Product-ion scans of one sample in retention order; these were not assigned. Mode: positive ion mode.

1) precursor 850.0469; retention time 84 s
# m/z;intensité %
182.9721;9
246.9218;9
359.9497;9
431.9498;15
451.9499;8
655.9666;7
675.9766;14
807.9211;7
808.0019;100
809.0095;23

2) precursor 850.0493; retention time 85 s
# m/z;intensité %
228.9103;10
246.9223;15
247.9379;10
431.9527;14
563.9501;9
675.9473;9
675.9882;15
807.9991;100
809.0117;17
850.0496;19

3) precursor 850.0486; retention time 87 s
# m/z;intensité %
227.9322;12
245.9349;8
299.9292;11
563.9721;8
655.9763;7
675.9747;9
676.9809;7
808.0015;100
809.0038;27
850.0399;23

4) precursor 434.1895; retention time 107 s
# m/z;intensité %
127.0881;10
151.0853;11
168.9962;8
169.0965;15
193.0504;11
195.1177;7
198.1596;7
337.1044;8
398.2531;8
434.1909;100

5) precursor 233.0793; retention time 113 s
# m/z;intensité %
84.9590;20
116.9659;9
125.9870;14
143.9992;12
144.9622;16
162.9698;24
196.0992;10
208.9762;17
209.0469;8
233.0810;100

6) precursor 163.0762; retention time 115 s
# m/z;intensité %
84.9599;100
85.0634;11
91.0396;8
105.0114;10
105.0340;95
123.0805;8
127.0758;14
145.0864;8
146.9372;10
163.0775;74

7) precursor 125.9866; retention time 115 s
# m/z;intensité %
78.9836;8
81.0687;13
82.0654;8
84.9592;100
86.9579;7
92.0473;9
98.0635;8
102.9710;10
108.9105;6
109.0288;17

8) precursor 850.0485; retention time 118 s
# m/z;intensité %
175.9880;7
232.9207;8
236.9592;8
245.9392;16
359.9360;8
655.9700;7
675.9703;21
808.0007;100
809.0089;22
850.0520;15

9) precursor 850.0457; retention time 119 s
# m/z;intensité %
167.9395;7
175.9895;10
215.9733;8
228.9115;12
299.9313;19
563.9700;10
675.9745;15
808.0012;100
809.0145;22
850.0503;12

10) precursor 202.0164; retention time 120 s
# m/z;intensité %
84.9615;67
97.9667;40
111.9646;22
118.9409;53
130.9786;25
134.0639;23
136.9527;38
141.9583;100
159.9692;53
161.0116;33

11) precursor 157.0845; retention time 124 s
# m/z;intensité %
84.0034;28
97.0663;15
98.0614;15
111.0758;17
117.9503;17
124.9915;16
139.0017;15
142.9825;26
153.0417;20
157.0858;100

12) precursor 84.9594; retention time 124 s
# m/z;intensité %
84.0433;10
84.9592;100
85.0467;23

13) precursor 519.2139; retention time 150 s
# m/z;intensité %
115.0559;6
118.0644;6
132.0814;4
143.0712;4
144.0818;5
146.0611;44
170.0622;4
188.0705;100
189.0754;12
205.0996;41

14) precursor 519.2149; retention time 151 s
# m/z;intensité %
118.0642;11
132.0799;10
144.0792;13
146.0606;49
147.0638;7
188.0712;100
189.0746;8
205.0977;71
206.1033;8
337.1087;6

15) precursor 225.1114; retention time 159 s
# m/z;intensité %
105.0740;6
133.0914;3
153.1009;6
163.1127;3
180.1077;3
191.1481;3
192.0398;5
207.1007;5
207.1446;6
225.1110;100

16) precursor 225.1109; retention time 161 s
# m/z;intensité %
84.0816;10
109.1020;8
110.0610;16
127.0754;9
183.1526;8
206.1178;10
207.1041;8
209.1510;9
210.0418;8
225.1106;100

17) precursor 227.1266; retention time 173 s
# m/z;intensité %
110.0595;24
123.0793;17
133.1046;15
149.0609;17
169.0883;19
208.1357;22
209.0859;16
209.1557;20
219.1748;15
227.1277;100

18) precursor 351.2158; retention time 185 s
# m/z;intensité %
95.0864;5
120.0803;4
161.1043;4
169.1007;4
307.2415;6
333.2080;4
335.2343;5
349.1612;5
349.2003;15
351.2158;100

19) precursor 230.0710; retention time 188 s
# m/z;intensité %
105.0335;100
106.0367;20
149.0594;42
150.0644;70
160.9924;27
163.0295;12
179.0029;14
197.0123;25
215.0234;26
230.0711;46

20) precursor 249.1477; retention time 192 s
# m/z;intensité %
120.0789;8
130.0685;7
132.0822;10
134.0448;7
147.0977;10
151.1009;7
171.1087;10
172.0578;7
234.1450;8
249.1474;100

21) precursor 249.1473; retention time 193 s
# m/z;intensité %
95.0113;12
99.0460;17
105.0678;18
109.1025;17
152.0732;12
160.9892;12
176.1112;16
229.0707;16
233.1522;16
249.1497;100

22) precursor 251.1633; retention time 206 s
# m/z;intensité %
105.0322;5
121.0846;4
134.0459;26
165.0219;12
167.0265;7
182.0500;100
183.0557;10
194.0521;16
238.1002;5
251.1639;60

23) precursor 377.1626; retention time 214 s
# m/z;intensité %
105.0336;6
160.9912;14
179.0019;14
197.0133;15
197.0832;11
206.0878;6
215.0243;11
258.1024;100
259.1055;6
295.0877;5

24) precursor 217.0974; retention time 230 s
# m/z;intensité %
111.0392;11
119.0833;10
121.0999;11
123.0549;14
142.0861;12
156.1127;18
172.1163;13
186.0963;11
192.0800;10
217.0999;100

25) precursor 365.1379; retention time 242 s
# m/z;intensité %
93.0692;10
105.0707;10
122.0611;11
131.0863;8
177.0871;8
209.2008;12
252.1513;8
363.2509;11
363.3111;8
365.1367;100

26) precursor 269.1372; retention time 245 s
# m/z;intensité %
114.1286;9
127.1192;9
168.0695;9
172.1638;8
177.1664;9
198.9915;8
209.0479;9
250.1828;9
250.2639;9
269.1394;100

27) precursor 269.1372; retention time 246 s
# m/z;intensité %
79.0531;21
82.9859;13
107.0850;25
115.0552;13
119.0868;21
163.1242;13
207.1342;13
248.1314;13
254.2529;19
269.1387;100

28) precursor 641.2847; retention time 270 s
# m/z;intensité %
209.0501;10
227.0625;36
227.1294;36
245.0713;32
263.0788;22
325.1662;9
453.1850;15
471.1962;13
639.3546;13
641.2880;100

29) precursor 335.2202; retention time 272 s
# m/z;intensité %
81.0696;4
106.0389;4
149.0608;10
159.1189;5
176.0683;7
199.0994;4
288.1250;4
333.2066;4
333.2471;4
335.2211;100

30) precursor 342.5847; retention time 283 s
# m/z;intensité %
81.0330;7
105.0338;100
106.0355;6
149.0600;61
150.0636;4
239.0034;4
265.0170;5
283.0277;39
284.0311;4
285.0284;5

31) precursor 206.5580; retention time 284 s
# m/z;intensité %
81.0343;14
105.0350;100
117.0021;12
119.0843;10
150.1267;16
160.9900;36
179.0012;38
197.0140;51
198.0161;21
204.0557;11

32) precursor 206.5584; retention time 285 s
# m/z;intensité %
87.8736;6
105.0332;100
145.1012;6
149.1097;5
150.1307;8
160.9914;18
179.0019;14
184.0021;8
197.0141;11
202.0152;7

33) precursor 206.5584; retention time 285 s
# m/z;intensité %
105.0337;100
106.0371;9
116.9991;5
129.0747;5
160.9906;22
161.9976;6
165.9897;7
184.0039;12
195.0509;8
197.0133;32

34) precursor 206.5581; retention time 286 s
# m/z;intensité %
84.0691;4
94.0648;9
105.0330;100
106.0393;14
147.9879;6
160.9880;5
179.0047;10
196.1206;5
197.0173;16
204.0574;9

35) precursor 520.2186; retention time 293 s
# m/z;intensité %
99.0776;3
105.0351;18
149.0603;100
150.0637;8
184.0742;9
193.0915;16
293.1009;5
337.1267;4
517.3408;4
518.3109;5

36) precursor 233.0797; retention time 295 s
# m/z;intensité %
86.0948;9
125.0024;8
131.0762;12
149.0544;8
165.1025;10
173.1529;8
209.1321;9
217.2017;8
220.1019;9
233.0767;100

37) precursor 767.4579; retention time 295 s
# m/z;intensité %
107.0864;10
215.0567;8
227.1293;9
383.2902;9
439.2303;10
453.2638;11
460.3134;11
679.3404;8
765.4244;17
767.4597;100

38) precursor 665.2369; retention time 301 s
# m/z;intensité %
89.0602;4
175.0901;4
232.1266;3
337.1075;62
338.1085;15
339.1155;4
351.1210;100
352.1271;20

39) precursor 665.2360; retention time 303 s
# m/z;intensité %
89.0592;12
124.0813;6
133.0880;9
177.1135;5
337.1068;73
338.1122;14
351.1208;100
352.1252;19
353.1228;5
663.3888;5

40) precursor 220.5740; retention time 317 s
# m/z;intensité %
77.0401;7
105.0332;100
106.0391;15
109.0666;7
122.0658;6
160.9919;10
179.0055;16
180.0064;8
197.0102;22
215.0219;15

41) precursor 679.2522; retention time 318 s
# m/z;intensité %
337.1060;100
338.1084;16
339.1136;3
365.1372;49
366.1422;11
367.1445;4

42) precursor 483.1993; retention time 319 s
# m/z;intensité %
89.0586;11
95.0840;12
98.1042;6
117.0676;6
143.1076;6
184.0772;6
189.1156;7
308.2886;7
481.3772;6
483.2019;100

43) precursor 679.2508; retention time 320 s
# m/z;intensité %
111.0815;5
337.1070;100
338.1144;28
365.1350;86
366.1405;12
643.4398;4
676.4037;10
676.9040;7
677.3442;7
677.4780;4

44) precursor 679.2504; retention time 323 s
# m/z;intensité %
335.2236;8
337.1062;45
337.2073;8
338.1097;4
365.1376;100
366.1402;21
367.1428;3

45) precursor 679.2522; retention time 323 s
# m/z;intensité %
319.1956;5
337.1071;53
337.2060;21
338.1094;10
355.2133;4
365.1381;100
366.1415;25
676.3968;7
676.9054;4
677.3993;5

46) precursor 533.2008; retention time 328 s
# m/z;intensité %
105.0336;31
160.9914;7
163.0760;29
179.0017;6
197.0132;7
215.0225;5
301.1101;22
362.1281;100
363.1317;10
503.1382;13

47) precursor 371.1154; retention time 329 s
# m/z;intensité %
105.0335;100
106.0380;6
163.0756;63
164.0798;7
293.0316;3
341.0315;4

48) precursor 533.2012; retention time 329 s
# m/z;intensité %
105.0335;43
160.9915;11
163.0765;30
179.0018;10
197.0128;9
215.0244;6
301.1098;24
362.1284;100
363.1315;11
503.1383;15

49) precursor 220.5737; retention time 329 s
# m/z;intensité %
77.0377;8
105.0339;100
106.0365;12
160.9920;11
163.0753;26
179.0008;12
197.0104;12
209.0692;6
215.0226;10
218.0692;8

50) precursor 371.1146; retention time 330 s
# m/z;intensité %
105.0335;100
106.0370;7
163.0762;56

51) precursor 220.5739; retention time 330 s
# m/z;intensité %
77.0388;10
95.0507;8
105.0339;100
106.0378;12
160.9930;11
163.0791;21
179.0012;18
197.0134;16
197.9849;6
215.0282;14

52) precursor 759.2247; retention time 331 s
# m/z;intensité %
105.0335;12
160.9915;20
163.0757;20
179.0021;25
197.0136;15
399.1145;19
417.0852;9
435.0893;100
436.0906;27
437.0903;22

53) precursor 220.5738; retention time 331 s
# m/z;intensité %
81.0346;8
95.0509;4
105.0337;100
106.0379;6
160.9909;5
163.0748;18
178.9997;7
197.0117;17
209.0672;4
215.0213;15

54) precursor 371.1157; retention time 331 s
# m/z;intensité %
77.0383;6
99.0840;5
105.0341;100
106.0361;7
163.0770;65
164.0790;5
295.0342;6
313.0597;4
341.0358;4

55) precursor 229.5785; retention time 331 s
# m/z;intensité %
105.0327;100
147.9835;16
160.9939;46
162.0003;10
163.0744;13
179.0036;37
197.0142;44
209.0709;18
215.0256;21
218.0712;15

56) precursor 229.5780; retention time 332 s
# m/z;intensité %
105.0331;100
160.9929;14
164.9500;4
165.9916;5
179.0013;20
197.0114;15
209.0661;12
215.0269;25
217.0786;5
218.0704;24

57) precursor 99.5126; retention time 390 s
# m/z;intensité %
79.0000;17
79.9983;14
85.9406;14
86.9439;10
87.0047;29
88.0047;20
90.9473;10
97.0106;100
98.0070;21

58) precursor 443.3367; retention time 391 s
# m/z;intensité %
95.0882;2
119.0480;3
136.0764;6
165.0573;4
175.1115;2
181.0817;2
182.0822;14
345.3192;2
405.0552;2
443.3358;100

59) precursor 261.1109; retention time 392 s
# m/z;intensité %
91.9694;7
115.9632;8
145.0154;6
150.0910;9
168.9832;12
215.0364;10
239.9767;6
242.8696;7
244.8818;7
261.1133;100

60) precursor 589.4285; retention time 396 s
# m/z;intensité %
81.0313;3
81.0682;4
123.0448;4
157.0158;3
179.1428;3
335.2574;3
372.1573;3
441.3900;3
544.2125;3
589.4301;100

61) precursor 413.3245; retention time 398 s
# m/z;intensité %
89.0524;6
131.0874;5
221.1566;6
241.2091;5
290.1669;6
331.3094;9
337.1306;6
382.2971;6
411.3875;6
413.3241;100

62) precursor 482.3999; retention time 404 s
# m/z;intensité %
136.1136;5
150.1293;10
162.1252;7
180.1078;7
194.1214;10
196.1330;14
206.1186;19
207.1211;6
208.1336;13
482.3997;100

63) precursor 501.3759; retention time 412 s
# m/z;intensité %
151.1162;4
181.0855;4
245.1359;4
312.2580;5
374.2960;4
481.3459;4
498.2676;7
499.3503;9
499.4548;4
501.3771;100

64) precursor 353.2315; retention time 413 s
# m/z;intensité %
77.0046;10
118.0870;16
128.0730;10
131.0895;9
227.2266;9
233.2263;13
259.1266;9
269.1363;11
303.2058;9
353.2302;100

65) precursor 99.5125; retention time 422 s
# m/z;intensité %
88.0042;100
89.0029;11
94.0289;8
96.9483;9
97.0098;100
98.0052;36

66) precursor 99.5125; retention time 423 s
# m/z;intensité %
78.9986;20
84.9430;6
88.0034;38
89.0005;40
97.0095;100
98.0071;23

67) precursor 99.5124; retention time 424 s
# m/z;intensité %
86.9426;9
88.0046;75
89.0007;12
97.0101;100
97.9469;10

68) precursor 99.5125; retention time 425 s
# m/z;intensité %
76.9303;5
83.9955;10
88.0040;72
89.0022;18
92.9467;9
97.0088;100

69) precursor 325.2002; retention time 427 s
# m/z;intensité %
85.0892;12
125.0254;12
163.0685;11
189.1489;11
190.9743;11
242.0149;12
250.1540;13
251.2380;12
261.8950;29
325.2004;100

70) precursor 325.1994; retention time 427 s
# m/z;intensité %
148.9800;12
179.1791;12
190.8778;11
204.8521;10
235.1105;11
239.8786;10
259.9006;16
261.8968;33
300.9164;12
325.2007;100

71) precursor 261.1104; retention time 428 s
# m/z;intensité %
115.9893;9
133.9613;12
137.0827;14
192.8705;12
193.8764;15
210.8635;12
228.8965;11
241.8815;12
255.9071;9
261.1105;100

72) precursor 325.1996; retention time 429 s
# m/z;intensité %
99.0829;11
156.9918;10
169.0537;10
192.8743;11
210.8891;10
233.0660;10
240.8933;9
251.9093;10
261.8964;50
325.2015;100

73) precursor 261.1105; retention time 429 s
# m/z;intensité %
78.9995;6
136.9603;12
148.9765;11
194.8677;7
202.8600;12
218.8756;8
231.8619;8
238.8839;12
239.8907;8
261.1106;100

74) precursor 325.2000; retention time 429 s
# m/z;intensité %
95.0783;8
104.9879;8
107.0854;10
113.9622;7
130.9597;7
173.1370;7
210.1926;6
240.8784;8
243.2133;7
325.2002;100

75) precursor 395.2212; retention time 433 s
# m/z;intensité %
95.0877;21
158.9941;20
170.9958;20
174.9914;38
189.0067;22
331.1787;44
349.1920;79
351.1870;32
367.2001;100
369.1960;25

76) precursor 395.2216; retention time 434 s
# m/z;intensité %
116.9744;30
131.0003;59
170.9987;32
189.0060;34
331.1840;55
349.1912;93
350.1895;31
351.1833;37
367.2010;100
369.1946;35

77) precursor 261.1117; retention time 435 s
# m/z;intensité %
116.9820;15
135.9633;10
139.9918;11
174.9895;12
183.9765;10
207.8643;11
232.0259;18
232.9024;11
255.8961;14
261.1105;100

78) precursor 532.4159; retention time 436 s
# m/z;intensité %
91.0579;5
121.0985;5
198.1266;12
210.1282;16
224.1451;7
244.1355;17
256.1331;11
285.0157;4
486.4145;5
532.4162;100

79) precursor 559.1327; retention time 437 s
# m/z;intensité %
165.0900;6
174.0694;7
207.0323;7
207.1386;7
209.0111;7
226.0501;6
233.0774;8
356.0566;6
373.0959;13
559.1357;100

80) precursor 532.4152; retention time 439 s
# m/z;intensité %
198.1284;20
210.1272;21
211.1348;6
244.1357;7
256.1336;10
441.8207;5
486.4039;5
487.4326;6
529.3822;9
532.4197;100

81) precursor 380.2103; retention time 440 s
# m/z;intensité %
131.0003;100
157.0163;56
174.9907;83
185.0121;79
189.0061;98
203.0207;57
205.0193;51
337.1677;70
339.1838;100
357.1944;88

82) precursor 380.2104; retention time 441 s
# m/z;intensité %
130.9990;50
170.9978;46
189.0049;100
199.0284;54
203.0233;63
337.1704;44
339.1854;94
341.1787;52
357.1923;100
359.1923;54

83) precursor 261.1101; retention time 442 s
# m/z;intensité %
116.9758;5
117.9588;7
118.9665;7
122.9726;7
128.9524;6
155.9698;8
171.9714;5
215.8928;6
254.9064;8
261.1109;100

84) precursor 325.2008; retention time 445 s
# m/z;intensité %
141.1297;25
199.1641;12
215.8873;11
245.2398;12
247.2376;19
253.2456;12
261.8965;16
265.2466;13
279.9020;21
325.1989;100

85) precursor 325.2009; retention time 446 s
# m/z;intensité %
123.1214;18
126.9655;21
163.1494;17
210.8813;17
266.2596;19
279.9088;26
281.1984;17
299.2642;18
323.1409;24
325.2010;100

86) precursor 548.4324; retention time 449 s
# m/z;intensité %
95.0833;24
114.0567;21
153.0469;16
161.1092;16
247.9388;18
386.3797;17
387.3840;23
495.3845;21
546.4327;19
548.4352;100

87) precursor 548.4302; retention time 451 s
# m/z;intensité %
109.0626;18
162.0744;22
163.1198;19
361.1833;22
386.3807;30
387.3797;24
529.3730;19
545.3855;22
546.4236;29
548.4371;100

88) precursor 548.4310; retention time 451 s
# m/z;intensité %
117.9633;12
123.0445;12
162.0793;13
337.1068;17
386.3834;18
387.3861;10
476.0153;10
500.4075;10
546.4549;12
548.4305;100

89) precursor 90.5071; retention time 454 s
# m/z;intensité %
83.9656;32
88.0042;100
89.0013;37

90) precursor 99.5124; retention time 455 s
# m/z;intensité %
78.9988;5
79.9944;5
83.9982;4
84.9948;4
86.9390;4
88.0040;31
89.0031;18
97.0103;100
97.9548;5
98.0078;18

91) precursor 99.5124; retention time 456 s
# m/z;intensité %
78.9994;17
79.9950;10
88.0041;79
89.9966;5
97.0098;100
97.1258;11
98.0068;72

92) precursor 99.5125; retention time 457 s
# m/z;intensité %
78.9994;11
84.9959;6
88.0031;41
88.0501;9
97.0100;100
97.9497;11
98.0084;48

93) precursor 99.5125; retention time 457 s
# m/z;intensité %
78.9985;12
79.9967;7
82.0620;7
83.9985;10
88.0050;42
88.9963;7
95.0141;8
97.0103;100
98.0085;31

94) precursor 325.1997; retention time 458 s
# m/z;intensité %
86.0604;7
215.8978;8
243.8842;12
245.8864;17
261.8955;21
263.8948;16
265.1189;7
269.9222;7
279.9067;26
325.2000;100

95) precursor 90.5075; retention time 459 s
# m/z;intensité %
84.9945;33
88.0028;100
88.5088;9

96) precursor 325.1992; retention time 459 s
# m/z;intensité %
109.0992;5
116.9765;5
141.0004;5
172.9802;5
233.9001;8
243.8897;5
261.8924;18
279.9106;16
309.1096;5
325.2008;100

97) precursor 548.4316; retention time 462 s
# m/z;intensité %
85.0653;17
117.9631;27
162.0758;30
257.2377;17
369.3531;20
386.3769;37
387.3852;24
531.3969;25
545.4753;17
548.4326;100

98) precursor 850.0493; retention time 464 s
# m/z;intensité %
177.9865;11
212.9128;11
215.9725;11
265.2692;13
297.9315;12
299.9328;11
408.3167;13
675.9832;30
808.0049;100
809.0076;21

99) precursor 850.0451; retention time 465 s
# m/z;intensité %
210.9228;14
245.9387;13
246.9201;21
293.2075;10
337.1042;13
675.9877;25
684.6443;14
808.0023;100
808.9904;20
835.5880;10

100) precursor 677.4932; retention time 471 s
# m/z;intensité %
87.0427;37
108.0852;100
115.0739;42
117.0913;66
137.1113;34
158.1217;38
175.1322;63
365.1414;43
425.3204;35
674.5619;34

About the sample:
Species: Homo sapiens
Mass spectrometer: maXis
Sample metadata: material: stool; extract: ethanol extraction; recent antibiotic use: <1 month
Data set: CMI - UVA Fecal Metabolomics 10.11.2018
Repository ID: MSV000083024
